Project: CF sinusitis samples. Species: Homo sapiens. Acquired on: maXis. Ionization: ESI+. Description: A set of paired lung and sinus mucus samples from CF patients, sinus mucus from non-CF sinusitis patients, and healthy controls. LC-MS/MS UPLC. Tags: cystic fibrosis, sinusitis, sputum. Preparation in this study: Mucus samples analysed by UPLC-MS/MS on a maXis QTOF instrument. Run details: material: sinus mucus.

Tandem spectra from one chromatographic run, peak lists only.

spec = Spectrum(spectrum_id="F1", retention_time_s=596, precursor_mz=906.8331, peakList=[(362.9322, 100), (430.9110, 90), (566.8907, 87), (498.9040, 73), (226.9530, 63), (158.9689, 41), (439.1556, 35), (475.8249, 35), (568.9016, 34), (265.9624, 34)])

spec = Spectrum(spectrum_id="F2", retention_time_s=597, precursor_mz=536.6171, peakList=[(536.6143, 100), (158.9634, 35), (162.9456, 18), (500.7538, 17), (264.8924, 16), (265.9704, 16), (348.9558, 16), (270.3187, 16), (521.5814, 15), (136.1125, 15)])

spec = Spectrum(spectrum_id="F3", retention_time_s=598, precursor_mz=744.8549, peakList=[(184.0741, 100), (336.9298, 34), (200.9565, 33), (226.9553, 22), (185.0845, 18), (201.1696, 17), (265.9665, 17), (694.8384, 16), (466.5248, 16), (406.9660, 15)])

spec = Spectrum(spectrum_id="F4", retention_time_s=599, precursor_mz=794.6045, peakList=[(184.0737, 100), (794.6125, 67), (158.9636, 48), (735.5465, 43), (736.5411, 34), (606.5726, 27), (270.9809, 23), (626.2940, 20), (611.5466, 19), (507.1471, 19)])

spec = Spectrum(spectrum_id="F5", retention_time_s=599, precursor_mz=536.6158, peakList=[(536.6162, 100), (136.1125, 21), (194.9407, 17), (129.9904, 14), (106.9497, 13), (158.9686, 13), (334.8767, 13), (431.8542, 13), (197.9806, 13), (284.2876, 13)])

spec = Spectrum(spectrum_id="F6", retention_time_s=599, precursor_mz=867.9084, peakList=[(466.5376, 100), (467.5388, 71), (226.9494, 59), (402.3815, 47), (383.2604, 30), (450.4589, 30), (748.7141, 30), (146.9797, 27), (596.8252, 27), (468.5448, 25)])

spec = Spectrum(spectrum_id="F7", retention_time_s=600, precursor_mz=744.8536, peakList=[(184.0742, 100), (200.9511, 37), (226.9510, 30), (336.9244, 30), (404.9142, 25), (270.9765, 22), (605.5381, 18), (683.4918, 15), (242.9238, 14), (376.9012, 14)])

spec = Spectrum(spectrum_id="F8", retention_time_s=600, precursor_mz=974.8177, peakList=[(430.9152, 100), (566.8890, 91), (362.9288, 53), (498.8848, 45), (769.4402, 43), (158.9639, 41), (634.8872, 39), (634.8782, 37), (837.6710, 37), (433.9287, 36)])

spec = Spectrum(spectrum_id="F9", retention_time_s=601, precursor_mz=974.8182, peakList=[(566.8950, 100), (226.9526, 42), (860.4027, 30), (499.8969, 29), (381.2954, 28), (726.7411, 28), (883.7227, 28), (434.9035, 28), (245.0034, 25), (129.0052, 24)])

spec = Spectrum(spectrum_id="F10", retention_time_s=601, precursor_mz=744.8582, peakList=[(184.0746, 100), (226.9528, 25), (200.9570, 24), (336.9304, 21), (265.9653, 15), (295.9515, 13), (135.1159, 12), (185.0873, 12), (434.8911, 11), (422.8963, 11)])

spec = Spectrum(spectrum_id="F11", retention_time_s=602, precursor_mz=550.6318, peakList=[(550.6335, 100), (313.1830, 24), (294.0646, 18), (142.0289, 18), (369.8790, 17), (259.0684, 16), (208.9467, 16), (509.3276, 15), (416.8781, 14), (230.9346, 14)])

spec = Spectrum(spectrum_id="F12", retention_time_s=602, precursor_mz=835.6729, peakList=[(226.9539, 100), (430.9166, 67), (362.9268, 58), (768.5875, 52), (498.9001, 44), (835.6724, 43), (586.8563, 42), (566.9025, 35), (776.6100, 34), (785.1203, 32)])

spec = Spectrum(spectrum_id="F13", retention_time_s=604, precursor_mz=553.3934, peakList=[(313.1805, 100), (550.6261, 56), (551.6269, 39), (226.9526, 25), (216.9254, 25), (314.1833, 20), (551.3599, 19), (270.2901, 18), (240.9210, 16), (158.9664, 16)])

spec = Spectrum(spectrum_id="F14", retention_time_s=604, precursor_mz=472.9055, peakList=[(200.9545, 100), (129.9904, 55), (255.1242, 49), (471.3304, 49), (158.9638, 46), (200.9946, 32), (136.0103, 29), (268.9616, 29), (406.1714, 27), (218.9159, 27)])

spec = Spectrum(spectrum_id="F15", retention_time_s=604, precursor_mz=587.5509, peakList=[(587.5499, 100), (226.9546, 42), (158.9650, 30), (322.8730, 25), (301.2200, 23), (213.0808, 22), (334.8803, 22), (585.4252, 20), (244.9723, 19), (249.1516, 19)])

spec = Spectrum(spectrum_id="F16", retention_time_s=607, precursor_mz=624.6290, peakList=[(311.2956, 100), (624.6335, 98), (226.9512, 80), (200.9513, 66), (158.9630, 64), (340.3583, 59), (341.3637, 43), (622.3705, 29), (268.9307, 29), (282.9523, 26)])

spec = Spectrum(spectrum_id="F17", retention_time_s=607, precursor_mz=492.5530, peakList=[(492.5500, 100), (222.9072, 36), (490.5410, 31), (240.9209, 28), (330.8861, 25), (490.3141, 22), (489.4572, 19), (341.1959, 18), (117.0917, 18), (360.8784, 18)])

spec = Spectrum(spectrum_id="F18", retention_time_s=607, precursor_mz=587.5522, peakList=[(587.5540, 100), (226.9502, 32), (158.9632, 23), (421.1557, 18), (585.3771, 18), (459.3345, 15), (123.0491, 14), (554.8953, 14), (579.7569, 14), (585.4927, 14)])

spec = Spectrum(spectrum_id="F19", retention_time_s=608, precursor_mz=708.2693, peakList=[(667.2386, 100), (226.9551, 82), (200.9523, 62), (670.2285, 56), (668.2507, 49), (669.2527, 44), (516.7836, 30), (391.8603, 30), (230.9588, 27), (488.8850, 27)])

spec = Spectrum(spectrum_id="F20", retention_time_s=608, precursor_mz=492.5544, peakList=[(492.5528, 100), (240.9203, 20), (268.3044, 18), (140.9619, 18), (381.2759, 18), (200.9579, 16), (221.0205, 16), (490.4661, 16), (150.9770, 15), (241.9260, 14)])

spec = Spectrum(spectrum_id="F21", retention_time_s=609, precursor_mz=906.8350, peakList=[(430.9164, 100), (498.8959, 73), (362.9278, 44), (226.9524, 36), (835.6735, 30), (555.8005, 26), (769.6004, 25), (566.9239, 23), (836.6748, 23), (768.6095, 22)])

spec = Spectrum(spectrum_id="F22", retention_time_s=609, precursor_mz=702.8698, peakList=[(226.9533, 100), (158.9634, 26), (362.9265, 26), (184.0735, 20), (294.9403, 17), (430.9165, 14), (339.2918, 9), (429.1123, 6), (544.8802, 6), (149.1339, 6)])

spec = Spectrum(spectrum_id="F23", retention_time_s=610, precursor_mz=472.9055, peakList=[(200.9556, 100), (158.9680, 40), (471.3365, 32), (135.0025, 24), (142.9364, 17), (202.9564, 16), (337.2664, 14), (398.8725, 14), (287.0323, 14), (299.0650, 13)])

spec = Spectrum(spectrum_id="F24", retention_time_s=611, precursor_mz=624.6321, peakList=[(624.6368, 100), (311.2979, 90), (340.3590, 73), (158.9647, 56), (226.9513, 50), (308.9049, 43), (359.3828, 31), (336.9320, 31), (217.9512, 28), (623.0508, 27)])

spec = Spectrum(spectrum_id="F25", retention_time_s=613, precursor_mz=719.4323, peakList=[(226.9553, 100), (719.4359, 80), (243.9421, 66), (466.8766, 52), (135.0072, 43), (447.9028, 42), (378.2663, 41), (330.8825, 39), (410.9060, 37), (332.9093, 36)])

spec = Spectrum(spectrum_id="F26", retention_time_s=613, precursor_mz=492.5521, peakList=[(492.5535, 100), (240.9181, 67), (280.9090, 56), (187.0364, 47), (216.9152, 42), (236.2328, 40), (211.9580, 39), (107.9689, 37), (309.9031, 37), (490.5399, 37)])

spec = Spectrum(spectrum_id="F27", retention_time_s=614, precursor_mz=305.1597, peakList=[(213.2435, 100), (91.0533, 73), (107.0836, 71), (137.1337, 56), (305.1604, 56), (92.0531, 54), (212.2374, 33), (284.0863, 7)])

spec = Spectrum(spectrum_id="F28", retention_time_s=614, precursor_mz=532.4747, peakList=[(532.4717, 100), (516.4941, 7), (376.9012, 7), (190.9241, 6), (226.9524, 6), (323.1520, 6), (530.4593, 5), (154.1283, 5), (200.9547, 5), (191.0699, 5)])

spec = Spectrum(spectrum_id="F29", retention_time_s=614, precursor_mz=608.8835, peakList=[(200.9520, 100), (135.0049, 31), (226.9511, 27), (256.9075, 17), (343.1508, 17), (480.2545, 15), (506.8737, 14), (148.1270, 14), (244.1879, 14), (109.0241, 13)])

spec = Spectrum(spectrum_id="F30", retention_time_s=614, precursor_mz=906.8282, peakList=[(430.9206, 100), (362.9276, 74), (226.9515, 72), (498.9012, 48), (566.9007, 47), (767.7133, 33), (158.9639, 27), (184.0706, 27), (216.9299, 26), (242.9269, 26)])

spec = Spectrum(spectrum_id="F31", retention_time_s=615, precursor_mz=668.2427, peakList=[(532.4766, 100), (336.9230, 53), (410.3697, 52), (537.0942, 51), (668.2432, 48), (325.0187, 48), (259.9148, 45), (362.9409, 45), (444.8738, 45), (357.1527, 44)])

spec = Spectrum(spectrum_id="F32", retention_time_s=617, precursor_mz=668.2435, peakList=[(226.9531, 100), (532.4836, 48), (462.8750, 44), (362.9365, 43), (158.9653, 36), (245.0439, 34), (352.9003, 33), (241.9632, 31), (336.9278, 30), (668.2473, 30)])

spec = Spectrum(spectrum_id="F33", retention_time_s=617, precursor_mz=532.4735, peakList=[(532.4711, 100), (530.4144, 25), (226.9513, 25), (135.0072, 24), (282.3246, 24), (529.8086, 24), (129.9881, 23), (421.2211, 22), (158.9689, 21), (240.9210, 20)])

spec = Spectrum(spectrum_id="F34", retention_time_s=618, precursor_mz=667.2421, peakList=[(226.9551, 100), (362.9303, 45), (436.2701, 36), (488.8894, 34), (540.8691, 33), (573.7999, 33), (446.8825, 32), (550.9035, 32), (511.0493, 32), (465.2153, 31)])

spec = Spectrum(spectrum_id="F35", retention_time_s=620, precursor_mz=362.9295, peakList=[(158.9636, 100), (90.9774, 23), (226.9716, 19), (361.1620, 19), (301.8904, 18), (240.0594, 17), (230.0614, 16), (226.9507, 13), (361.2603, 12), (304.1874, 5)])

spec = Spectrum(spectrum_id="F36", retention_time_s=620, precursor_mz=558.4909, peakList=[(558.4921, 100), (216.9259, 16), (226.9532, 16), (158.9653, 15), (357.1414, 10), (160.9675, 7), (308.9346, 7), (351.9774, 7), (507.2950, 6), (501.4577, 6)])

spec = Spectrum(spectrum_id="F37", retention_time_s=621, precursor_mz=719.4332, peakList=[(719.4366, 100), (226.9549, 16), (378.9187, 16), (184.0765, 12), (243.9475, 12), (446.9028, 12), (242.9276, 10), (648.5568, 8), (265.2715, 8), (559.8193, 8)])

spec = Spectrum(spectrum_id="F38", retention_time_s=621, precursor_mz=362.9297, peakList=[(158.9645, 100), (226.9542, 73), (123.1154, 32), (92.9796, 24), (230.0584, 24), (306.1622, 22), (160.9675, 20), (240.0585, 20), (346.2323, 20), (361.2225, 18)])

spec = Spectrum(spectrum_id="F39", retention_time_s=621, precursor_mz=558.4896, peakList=[(558.4923, 100), (226.9491, 30), (240.9334, 24), (158.9647, 21), (218.9159, 16), (312.8832, 13), (216.9211, 13), (286.8840, 12), (330.8880, 12), (423.8270, 12)])

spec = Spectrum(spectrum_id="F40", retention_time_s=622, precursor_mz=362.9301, peakList=[(158.9645, 100), (226.9494, 64), (237.0721, 57), (305.1566, 55), (351.1975, 54), (123.0425, 50), (90.9774, 49), (361.3284, 47), (163.0752, 45), (361.3700, 45)])

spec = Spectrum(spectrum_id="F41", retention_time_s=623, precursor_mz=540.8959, peakList=[(200.9514, 100), (129.9872, 31), (265.9754, 26), (508.2951, 23), (177.1304, 20), (201.9551, 17), (150.1345, 17), (450.4885, 17), (254.2857, 16), (520.5865, 16)])

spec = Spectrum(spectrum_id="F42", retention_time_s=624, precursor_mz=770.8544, peakList=[(362.9281, 100), (226.9543, 98), (184.0773, 81), (430.9127, 68), (294.9415, 28), (767.5859, 22), (158.9622, 22), (709.5141, 19), (347.2811, 18), (363.9276, 17)])

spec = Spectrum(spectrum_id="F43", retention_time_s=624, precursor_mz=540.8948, peakList=[(200.9531, 100), (538.5980, 34), (158.9663, 29), (226.9519, 25), (129.9892, 19), (517.8338, 19), (407.3997, 18), (135.0025, 18), (422.2224, 17), (434.8869, 17)])

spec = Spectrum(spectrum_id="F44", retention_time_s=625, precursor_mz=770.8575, peakList=[(226.9519, 100), (362.9287, 75), (184.0748, 69), (430.9144, 53), (294.9402, 41), (158.9665, 31), (227.9578, 24), (768.5901, 19), (431.2051, 16), (628.5373, 15)])

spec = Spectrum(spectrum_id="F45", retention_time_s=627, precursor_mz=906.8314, peakList=[(430.9167, 100), (362.9288, 64), (226.9511, 58), (566.8967, 30), (431.9194, 30), (792.2688, 25), (499.8991, 23), (841.4827, 22), (294.0714, 22), (836.6863, 21)])

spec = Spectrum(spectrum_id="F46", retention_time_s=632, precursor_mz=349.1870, peakList=[(349.1872, 100), (184.0777, 26), (116.0538, 25), (303.3029, 25), (347.3442, 22), (321.1410, 16), (218.0452, 14), (143.9447, 7), (330.0793, 3)])

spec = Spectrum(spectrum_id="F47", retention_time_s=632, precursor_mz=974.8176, peakList=[(226.9541, 100), (430.9233, 84), (634.8770, 77), (566.8870, 66), (498.9078, 58), (566.9355, 53), (770.8624, 46), (200.9510, 42), (159.9666, 38), (738.2841, 38)])

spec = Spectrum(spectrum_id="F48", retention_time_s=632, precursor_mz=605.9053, peakList=[(200.9538, 100), (265.9632, 77), (226.9559, 74), (158.9650, 26), (201.9551, 21), (395.1885, 21), (197.0834, 20), (362.9266, 20), (506.8692, 20), (304.9620, 20)])

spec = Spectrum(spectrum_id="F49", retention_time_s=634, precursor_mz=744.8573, peakList=[(226.9523, 100), (200.9524, 84), (404.9117, 69), (184.0774, 63), (336.9305, 50), (430.9118, 50), (406.9660, 48), (362.9254, 45), (146.9835, 36), (158.9606, 36)])

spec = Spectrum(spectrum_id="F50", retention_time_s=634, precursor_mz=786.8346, peakList=[(184.0755, 100), (378.9130, 32), (570.9018, 22), (362.9312, 20), (422.8647, 20), (359.3413, 18), (151.1164, 17), (158.9589, 17), (557.8527, 17), (336.9383, 17)])

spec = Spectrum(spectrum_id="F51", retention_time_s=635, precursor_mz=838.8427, peakList=[(430.9167, 100), (226.9542, 72), (362.9301, 52), (158.9622, 18), (499.9006, 18), (311.1481, 16), (309.1293, 15), (294.9457, 14), (498.9014, 14), (491.2553, 13)])

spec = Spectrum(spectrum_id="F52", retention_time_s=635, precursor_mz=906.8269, peakList=[(430.9187, 100), (362.9306, 85), (498.9065, 57), (634.8876, 37), (226.9519, 33), (270.9842, 32), (729.4584, 31), (491.2641, 29), (667.7905, 29), (611.8104, 28)])

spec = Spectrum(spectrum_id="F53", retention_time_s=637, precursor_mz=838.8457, peakList=[(226.9532, 100), (362.9322, 63), (430.9156, 62), (294.9420, 38), (498.8919, 22), (438.2760, 21), (446.2154, 20), (228.9489, 19), (158.9671, 18), (241.0879, 18)])

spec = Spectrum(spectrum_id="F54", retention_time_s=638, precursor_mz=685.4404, peakList=[(685.4450, 100), (122.0357, 27), (226.9518, 25), (352.9003, 25), (683.4520, 24), (366.8973, 20), (276.9597, 20), (417.2033, 20), (276.8836, 20), (552.9421, 20)])

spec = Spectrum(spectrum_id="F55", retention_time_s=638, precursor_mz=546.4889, peakList=[(546.4858, 100), (209.0733, 50), (226.9507, 43), (158.9650, 42), (135.0025, 31), (283.1143, 29), (480.8261, 29), (428.9392, 28), (122.9873, 28), (116.9883, 27)])

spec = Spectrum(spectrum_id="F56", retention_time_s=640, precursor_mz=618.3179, peakList=[(521.2295, 100), (333.0731, 70), (523.2285, 55), (522.2319, 55), (315.0599, 36), (317.0576, 31), (577.3080, 23), (524.2358, 21), (577.2732, 21), (547.8015, 19)])

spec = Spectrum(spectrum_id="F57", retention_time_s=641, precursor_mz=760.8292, peakList=[(184.0769, 100), (226.9539, 66), (352.9034, 30), (440.1738, 21), (253.0431, 20), (758.8882, 20), (608.8801, 18), (281.9335, 18), (173.0800, 17), (559.5085, 17)])

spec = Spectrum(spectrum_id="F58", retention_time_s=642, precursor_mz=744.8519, peakList=[(184.0737, 100), (404.9200, 60), (336.9292, 48), (265.9692, 45), (226.9535, 44), (200.9538, 43), (270.9784, 32), (268.9587, 24), (401.9429, 22), (294.9451, 20)])

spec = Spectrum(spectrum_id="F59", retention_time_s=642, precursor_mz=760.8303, peakList=[(184.0718, 100), (226.9539, 66), (352.8987, 62), (339.2813, 38), (362.9316, 38), (265.9632, 35), (420.8855, 35), (694.5630, 31), (158.9629, 31), (602.8156, 31)])

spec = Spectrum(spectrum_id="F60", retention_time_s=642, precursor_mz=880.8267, peakList=[(540.8983, 100), (226.9538, 88), (404.9192, 87), (472.9016, 73), (676.8596, 72), (430.9115, 62), (469.9204, 54), (753.5139, 43), (721.8670, 38), (459.3217, 36)])

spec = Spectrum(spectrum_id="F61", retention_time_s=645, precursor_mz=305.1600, peakList=[(212.2364, 100), (92.0531, 56), (150.1296, 51), (159.1145, 50), (305.1597, 50), (303.1470, 44), (260.1298, 43), (247.1326, 40), (289.1335, 35), (223.2362, 28)])

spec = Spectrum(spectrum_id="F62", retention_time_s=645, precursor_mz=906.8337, peakList=[(226.9517, 100), (430.9155, 89), (362.9268, 68), (498.8977, 37), (158.9659, 37), (200.9534, 28), (242.9275, 19), (702.8634, 18), (611.8203, 17), (432.9123, 16)])

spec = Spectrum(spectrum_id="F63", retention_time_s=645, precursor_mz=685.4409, peakList=[(685.4446, 100), (226.9589, 39), (683.4255, 38), (200.9529, 26), (434.9035, 26), (231.0526, 25), (343.1581, 24), (578.8276, 24), (615.4142, 24), (613.8896, 23)])

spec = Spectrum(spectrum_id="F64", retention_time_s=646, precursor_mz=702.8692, peakList=[(226.9528, 100), (362.9311, 24), (184.0717, 13), (158.9649, 12), (294.9403, 9), (430.9164, 7), (636.5788, 5), (184.1010, 4), (699.5995, 4)])

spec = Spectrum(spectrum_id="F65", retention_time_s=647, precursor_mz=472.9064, peakList=[(200.9551, 100), (135.0021, 77), (148.0010, 46), (203.0000, 43), (341.8947, 34), (471.3379, 31), (129.9894, 29), (453.3994, 26), (130.9998, 25), (428.1729, 25)])

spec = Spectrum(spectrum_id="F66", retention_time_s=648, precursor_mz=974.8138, peakList=[(566.8835, 100), (226.9502, 74), (498.9084, 65), (430.9153, 62), (634.8752, 52), (702.8917, 38), (576.1923, 31), (802.2319, 28), (718.2195, 24), (270.9758, 22)])

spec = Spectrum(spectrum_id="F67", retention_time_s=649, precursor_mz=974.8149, peakList=[(566.8897, 100), (362.9251, 93), (430.9188, 78), (498.9040, 74), (634.8910, 71), (795.7570, 45), (294.9424, 39), (635.9044, 35), (226.9565, 34), (532.9006, 34)])

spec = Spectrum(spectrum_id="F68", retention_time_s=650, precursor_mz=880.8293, peakList=[(494.5663, 100), (878.6202, 94), (537.9129, 76), (540.8811, 69), (256.9681, 64), (641.1183, 58), (676.8683, 58), (696.8859, 57), (878.5793, 56), (362.9608, 56)])

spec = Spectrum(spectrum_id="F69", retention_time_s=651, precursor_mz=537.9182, peakList=[(200.9529, 100), (129.9888, 57), (265.9658, 39), (197.9759, 36), (493.5576, 30), (226.9477, 24), (199.9857, 22), (299.0685, 19), (295.1577, 18), (536.3381, 18)])

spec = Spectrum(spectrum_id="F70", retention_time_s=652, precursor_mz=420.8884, peakList=[(419.2854, 100), (158.9659, 87), (308.9142, 73), (181.0749, 67), (273.1212, 67), (226.9605, 62), (312.3288, 60), (391.2066, 60), (216.9209, 59), (323.1771, 57)])

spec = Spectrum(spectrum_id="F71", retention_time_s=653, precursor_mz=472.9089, peakList=[(135.0033, 100), (158.9643, 52), (129.9891, 48), (131.0157, 31), (116.0667, 27), (200.9521, 26), (331.8933, 26), (201.0172, 26), (238.0444, 26), (150.1311, 25)])

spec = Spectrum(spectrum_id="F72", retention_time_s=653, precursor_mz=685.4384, peakList=[(158.9664, 100), (685.4358, 87), (298.9171, 36), (619.5288, 34), (400.9062, 32), (226.9529, 31), (424.8929, 30), (264.1382, 30), (497.3438, 30), (466.9196, 29)])

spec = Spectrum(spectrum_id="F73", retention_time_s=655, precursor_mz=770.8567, peakList=[(226.9546, 100), (362.9280, 50), (430.9187, 46), (184.0722, 20), (294.9415, 16), (494.5644, 13), (158.9589, 10), (364.9364, 10), (190.9791, 9), (648.8414, 9)])

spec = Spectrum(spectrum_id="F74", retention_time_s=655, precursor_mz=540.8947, peakList=[(200.9532, 100), (264.2674, 22), (226.9510, 21), (129.9881, 19), (135.0042, 18), (482.5295, 15), (254.2888, 15), (141.0511, 14), (420.8617, 14), (158.9622, 14)])

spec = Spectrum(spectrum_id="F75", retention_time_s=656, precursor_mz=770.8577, peakList=[(226.9533, 100), (430.9149, 86), (362.9295, 37), (184.0723, 25), (294.9427, 22), (295.9447, 13), (494.5679, 10), (431.9175, 7), (124.0446, 7), (438.2926, 7)])

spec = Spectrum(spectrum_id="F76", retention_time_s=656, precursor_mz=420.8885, peakList=[(353.2630, 100), (218.9181, 77), (226.9583, 62), (216.9204, 56), (418.4115, 56), (285.0969, 55), (192.1167, 51), (282.9837, 51), (147.0052, 50), (175.0362, 50)])

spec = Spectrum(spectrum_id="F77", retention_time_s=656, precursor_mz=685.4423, peakList=[(685.4385, 100), (366.9001, 45), (216.9269, 38), (300.9086, 38), (265.9624, 27), (683.4368, 26), (226.9603, 26), (625.8508, 26), (551.7961, 25), (596.3342, 25)])

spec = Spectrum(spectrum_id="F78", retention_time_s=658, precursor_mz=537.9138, peakList=[(264.2701, 100), (282.2800, 27), (252.2673, 26), (236.2365, 18), (265.2767, 17), (200.9538, 12), (253.2703, 11), (265.9633, 11), (283.2836, 10), (129.9874, 9)])

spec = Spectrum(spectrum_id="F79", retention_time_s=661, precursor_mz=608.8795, peakList=[(200.9537, 100), (270.9850, 40), (158.9642, 32), (226.9491, 25), (585.3964, 20), (149.0124, 13), (109.1023, 12), (197.9813, 12), (282.3179, 12), (554.5953, 12)])

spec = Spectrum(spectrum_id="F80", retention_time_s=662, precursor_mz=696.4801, peakList=[(560.5037, 100), (561.5073, 30), (562.5161, 17), (563.5077, 13), (494.5780, 9), (495.5877, 8), (657.4115, 8), (158.9675, 7), (338.1113, 7), (218.9189, 7)])

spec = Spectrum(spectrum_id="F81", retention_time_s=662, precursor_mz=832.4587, peakList=[(226.9536, 100), (158.9672, 37), (560.5012, 37), (646.5165, 28), (422.8916, 21), (494.5677, 20), (336.9339, 18), (361.2679, 18), (200.9551, 18), (205.1808, 17)])

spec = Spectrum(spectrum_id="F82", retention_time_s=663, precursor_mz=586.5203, peakList=[(586.5212, 100), (226.9570, 27), (311.2991, 10), (282.2778, 10), (298.9274, 9), (193.0862, 9), (158.9716, 8), (520.8044, 8), (147.9986, 8), (174.9335, 8)])

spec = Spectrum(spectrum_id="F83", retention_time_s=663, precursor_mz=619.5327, peakList=[(619.5290, 100), (226.9522, 56), (265.9607, 21), (514.3344, 21), (236.1261, 21), (176.0619, 20), (282.9536, 20), (502.9072, 20), (142.9769, 18), (307.9512, 18)])

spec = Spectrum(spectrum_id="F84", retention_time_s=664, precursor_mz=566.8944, peakList=[(226.9535, 100), (158.9641, 38), (252.2729, 10), (265.2735, 6), (264.2700, 5), (282.2787, 5), (262.2531, 5), (533.7463, 4), (281.2803, 4)])

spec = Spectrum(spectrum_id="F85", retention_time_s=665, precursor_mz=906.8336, peakList=[(226.9504, 100), (430.9146, 95), (566.8972, 91), (362.9305, 80), (498.9028, 67), (158.9610, 23), (736.3441, 23), (634.8643, 19), (447.9028, 18), (634.3685, 18)])

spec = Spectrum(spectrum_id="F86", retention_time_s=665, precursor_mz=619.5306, peakList=[(619.5341, 100), (226.9537, 51), (617.4451, 25), (502.9071, 20), (162.9431, 20), (404.2724, 19), (299.9157, 18), (136.0150, 17), (322.1975, 17), (227.0406, 17)])

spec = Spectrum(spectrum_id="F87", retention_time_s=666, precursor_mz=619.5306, peakList=[(619.5316, 100), (617.1486, 19), (226.9561, 16), (467.8145, 15), (195.1019, 14), (248.9380, 12), (158.9744, 12), (135.0049, 12), (399.2025, 11), (333.9486, 11)])

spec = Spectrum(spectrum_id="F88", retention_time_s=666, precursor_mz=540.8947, peakList=[(200.9536, 100), (135.0002, 56), (129.9881, 26), (226.9529, 24), (255.1337, 23), (264.2681, 21), (265.2702, 19), (335.9118, 17), (132.9937, 16), (203.9994, 15)])

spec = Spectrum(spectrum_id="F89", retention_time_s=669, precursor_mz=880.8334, peakList=[(474.9416, 100), (673.8901, 84), (608.8798, 82), (605.9065, 76), (469.9299, 74), (226.9539, 62), (401.9445, 62), (494.5763, 61), (362.9244, 57), (536.9190, 54)])

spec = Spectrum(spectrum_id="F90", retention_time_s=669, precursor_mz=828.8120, peakList=[(226.9523, 100), (184.8193, 75), (421.9116, 62), (184.0692, 60), (590.2892, 41), (430.9138, 39), (472.9034, 39), (352.9034, 38), (227.1756, 35), (770.4839, 34)])

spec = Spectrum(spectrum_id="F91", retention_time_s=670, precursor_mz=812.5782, peakList=[(150.1295, 100), (336.9300, 43), (226.9533, 38), (404.9170, 26), (184.0742, 26), (362.9329, 21), (472.9147, 21), (207.9967, 20), (158.9683, 19), (469.9304, 16)])

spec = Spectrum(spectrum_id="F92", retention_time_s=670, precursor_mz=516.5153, peakList=[(226.9534, 100), (158.9655, 99), (514.5330, 51), (177.9923, 43), (459.4198, 43), (381.2991, 41), (514.3163, 40), (514.4608, 38), (291.1505, 37), (402.1145, 36)])

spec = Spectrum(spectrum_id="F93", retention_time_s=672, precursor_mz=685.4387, peakList=[(685.4424, 100), (620.5354, 18), (619.5314, 17), (683.4456, 12), (200.9523, 10), (614.9996, 9), (531.8812, 8), (629.4108, 8), (294.9424, 8), (121.0615, 7)])

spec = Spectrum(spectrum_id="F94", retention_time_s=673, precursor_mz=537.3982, peakList=[(537.4032, 100), (129.9875, 73), (200.9513, 64), (197.9782, 62), (158.9648, 46), (266.2838, 37), (368.1319, 34), (493.5341, 33), (311.2921, 30), (534.8550, 30)])

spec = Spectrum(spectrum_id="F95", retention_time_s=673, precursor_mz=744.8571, peakList=[(336.9259, 100), (472.9066, 90), (404.9186, 65), (362.9306, 46), (540.8892, 46), (469.9278, 40), (226.9532, 36), (473.9080, 35), (200.9545, 33), (294.9355, 32)])

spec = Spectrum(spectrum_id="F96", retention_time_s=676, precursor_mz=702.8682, peakList=[(226.9529, 100), (362.9278, 20), (158.9644, 16), (294.9408, 13), (430.9257, 6), (184.0773, 6), (521.2216, 6), (227.9622, 5), (663.3903, 4)])

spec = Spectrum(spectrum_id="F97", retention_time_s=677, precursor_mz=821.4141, peakList=[(685.4465, 100), (226.9551, 70), (687.4506, 48), (686.4534, 45), (103.0163, 34), (184.0732, 32), (430.9324, 29), (478.9688, 29), (488.8718, 29), (741.1746, 28)])

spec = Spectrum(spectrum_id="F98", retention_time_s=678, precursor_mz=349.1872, peakList=[(349.1840, 100), (184.0706, 15), (139.9282, 14), (288.1529, 13), (259.1357, 13), (191.0286, 13), (241.0631, 12), (347.2811, 11), (249.1044, 9), (307.1415, 8)])

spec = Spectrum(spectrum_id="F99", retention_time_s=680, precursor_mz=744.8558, peakList=[(404.9146, 100), (336.9304, 87), (226.9526, 75), (401.9538, 63), (540.8948, 59), (472.9044, 56), (270.9826, 45), (200.9538, 44), (742.5568, 41), (445.3666, 39)])

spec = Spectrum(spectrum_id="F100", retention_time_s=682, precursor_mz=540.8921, peakList=[(200.9541, 100), (135.0031, 20), (158.9634, 19), (270.9725, 19), (538.4167, 15), (266.2791, 13), (254.2857, 13), (280.9118, 12), (265.2780, 12), (392.9286, 12)])

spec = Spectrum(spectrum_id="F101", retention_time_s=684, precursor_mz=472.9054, peakList=[(200.9536, 100), (135.0027, 86), (471.3682, 83), (471.3327, 79), (228.9639, 43), (123.0845, 38), (203.1021, 38), (400.8663, 35), (90.9736, 34), (129.9847, 32)])

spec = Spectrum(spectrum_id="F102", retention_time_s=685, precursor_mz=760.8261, peakList=[(226.9520, 100), (352.8970, 47), (158.9656, 38), (184.0771, 34), (216.9268, 23), (339.3098, 23), (421.0659, 23), (494.5703, 22), (265.9659, 22), (758.5374, 21)])

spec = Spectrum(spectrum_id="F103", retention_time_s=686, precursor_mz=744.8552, peakList=[(200.9528, 100), (265.9677, 75), (226.9530, 64), (336.9314, 63), (184.0765, 41), (404.9193, 35), (401.9479, 27), (135.0095, 22), (420.9801, 21), (265.8618, 21)])

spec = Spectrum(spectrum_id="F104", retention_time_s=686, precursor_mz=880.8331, peakList=[(540.8898, 100), (158.9655, 56), (605.9031, 56), (226.9527, 55), (676.8696, 49), (265.9667, 47), (744.8433, 46), (150.1247, 45), (472.9027, 43), (608.8841, 41)])

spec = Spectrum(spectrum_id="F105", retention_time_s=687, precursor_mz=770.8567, peakList=[(226.9525, 100), (362.9273, 55), (430.9189, 49), (184.0726, 16), (158.9628, 8), (294.9412, 8), (363.9265, 7), (147.1259, 6), (164.0169, 6), (282.1474, 5)])

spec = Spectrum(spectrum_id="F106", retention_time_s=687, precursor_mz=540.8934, peakList=[(200.9538, 100), (226.9501, 40), (135.0059, 30), (129.9836, 24), (197.9786, 24), (475.3127, 23), (193.0862, 20), (284.3413, 20), (132.9891, 20), (470.8066, 20)])

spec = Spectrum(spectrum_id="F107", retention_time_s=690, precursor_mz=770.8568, peakList=[(226.9536, 100), (362.9294, 76), (430.9206, 35), (294.9418, 23), (158.9642, 16), (184.0793, 10), (164.0093, 8), (576.3405, 8), (184.1111, 8), (498.9090, 7)])

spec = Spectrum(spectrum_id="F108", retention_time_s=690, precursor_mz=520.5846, peakList=[(520.5895, 100), (453.8020, 28), (189.0478, 23), (454.5061, 20), (163.0752, 20), (516.4941, 20), (518.3530, 19), (518.3881, 18), (127.1448, 17), (247.0262, 17)])

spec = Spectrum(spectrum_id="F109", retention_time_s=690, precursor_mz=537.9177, peakList=[(226.9531, 100), (200.9553, 80), (129.9873, 57), (158.9678, 44), (123.0425, 27), (154.1554, 26), (132.9891, 25), (365.1632, 25), (334.1414, 23), (338.9168, 23)])

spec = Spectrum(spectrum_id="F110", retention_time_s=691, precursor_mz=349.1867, peakList=[(349.1858, 100), (330.2312, 17), (216.0397, 15), (291.1539, 15), (291.1208, 14), (254.2508, 12), (282.1708, 12), (254.0731, 10), (289.1368, 10), (224.2067, 9)])

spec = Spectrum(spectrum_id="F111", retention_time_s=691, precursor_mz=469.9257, peakList=[(129.9884, 100), (158.9616, 87), (200.9568, 40), (164.9230, 23), (130.9884, 23), (467.3024, 23), (296.3385, 23), (143.0768, 22), (240.0630, 22), (264.1285, 20)])

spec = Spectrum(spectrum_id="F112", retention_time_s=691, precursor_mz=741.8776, peakList=[(226.9547, 100), (200.9532, 94), (265.9646, 62), (336.9250, 52), (401.9343, 35), (404.9146, 31), (537.9156, 31), (472.9007, 31), (399.2025, 30), (349.2198, 30)])

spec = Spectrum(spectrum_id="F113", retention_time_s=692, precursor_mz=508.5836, peakList=[(508.5859, 100), (226.9505, 33), (298.9173, 29), (200.9551, 20), (135.0002, 16), (139.0843, 16), (307.0578, 14), (236.9816, 13), (271.9253, 12), (371.1685, 12)])

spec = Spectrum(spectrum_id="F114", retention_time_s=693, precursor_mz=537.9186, peakList=[(200.9523, 100), (158.9625, 33), (129.9873, 29), (265.9622, 22), (198.9588, 18), (201.0031, 15), (268.1154, 14), (483.5181, 14), (192.0284, 14), (535.3292, 13)])

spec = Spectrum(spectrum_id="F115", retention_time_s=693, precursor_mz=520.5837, peakList=[(520.5876, 100), (380.3904, 21), (265.9671, 19), (158.9689, 18), (291.1233, 18), (415.2381, 18), (200.9557, 18), (518.5134, 18), (252.8817, 17), (461.3970, 16)])

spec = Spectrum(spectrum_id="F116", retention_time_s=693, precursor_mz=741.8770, peakList=[(336.9285, 100), (200.9536, 76), (226.9543, 65), (184.0706, 58), (333.9615, 46), (158.9636, 45), (404.9219, 36), (294.9404, 35), (265.9691, 32), (129.9930, 26)])

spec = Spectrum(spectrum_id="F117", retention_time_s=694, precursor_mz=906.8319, peakList=[(362.9314, 100), (430.9156, 93), (226.9538, 60), (498.8993, 55), (499.9066, 23), (566.9005, 17), (634.8697, 15), (500.9008, 14), (412.0283, 14), (158.9675, 13)])

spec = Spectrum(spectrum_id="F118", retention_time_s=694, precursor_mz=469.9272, peakList=[(129.9871, 100), (200.9537, 36), (158.9643, 35), (265.9624, 22), (267.0670, 21), (197.9737, 20), (451.2068, 19), (262.8976, 18), (308.9229, 18), (116.0517, 18)])
